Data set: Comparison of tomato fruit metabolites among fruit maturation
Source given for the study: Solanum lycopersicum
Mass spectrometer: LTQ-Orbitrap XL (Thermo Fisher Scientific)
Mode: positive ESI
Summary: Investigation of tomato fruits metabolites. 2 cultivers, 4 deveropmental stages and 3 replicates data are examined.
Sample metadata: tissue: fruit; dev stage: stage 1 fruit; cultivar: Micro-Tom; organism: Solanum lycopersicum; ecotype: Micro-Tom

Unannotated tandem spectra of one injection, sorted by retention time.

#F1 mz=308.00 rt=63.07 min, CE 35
194.87:1 203.96:1 247.87:1 261.83:1 266.96:1 283.90:1 287.68:1 289.77:1 290.87:1 305.83:1 307.61:100

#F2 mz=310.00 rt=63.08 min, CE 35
141.95:1 177.79:1 217.84:1 252.22:1 252.87:1 263.71:1 268.82:1 282.28:1 289.69:1 290.74:1 291.87:1 293.09:1 309.62:100

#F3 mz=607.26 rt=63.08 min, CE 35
607.02:100

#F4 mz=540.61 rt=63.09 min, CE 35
326.85:13 522.77:16 525.33:2 534.73:100

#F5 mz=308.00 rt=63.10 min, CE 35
133.94:1 179.91:1 227.94:1 231.77:1 262.12:1 265.16:1 265.76:1 268.94:1 272.31:1 279.74:1 287.35:1 289.71:1 290.80:1 295.82:1 298.93:1 307.64:100

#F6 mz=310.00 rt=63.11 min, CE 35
191.88:1 210.88:1 221.84:1 251.81:1 263.86:1 267.70:1 268.86:1 273.92:1 282.86:1 286.90:1 288.74:1 290.26:1 291.90:1 292.78:1 298.68:1 309.65:100

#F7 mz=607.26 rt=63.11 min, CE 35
607.02:100

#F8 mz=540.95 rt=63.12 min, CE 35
326.89:10 522.83:14 523.97:3 534.76:100

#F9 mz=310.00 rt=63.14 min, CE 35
133.08:1 171.88:1 186.95:1 218.01:1 220.86:1 221.95:1 250.87:1 251.93:1 263.96:1 265.02:1 265.82:1 268.80:1 274.07:1 278.91:1 282.27:1 292.80:1 300.78:1 307.67:1 309.61:100

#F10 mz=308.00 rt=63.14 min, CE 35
307.67:100

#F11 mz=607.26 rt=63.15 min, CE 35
607.05:100

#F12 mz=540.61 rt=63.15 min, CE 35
326.84:14 522.86:15 525.31:2 534.69:100
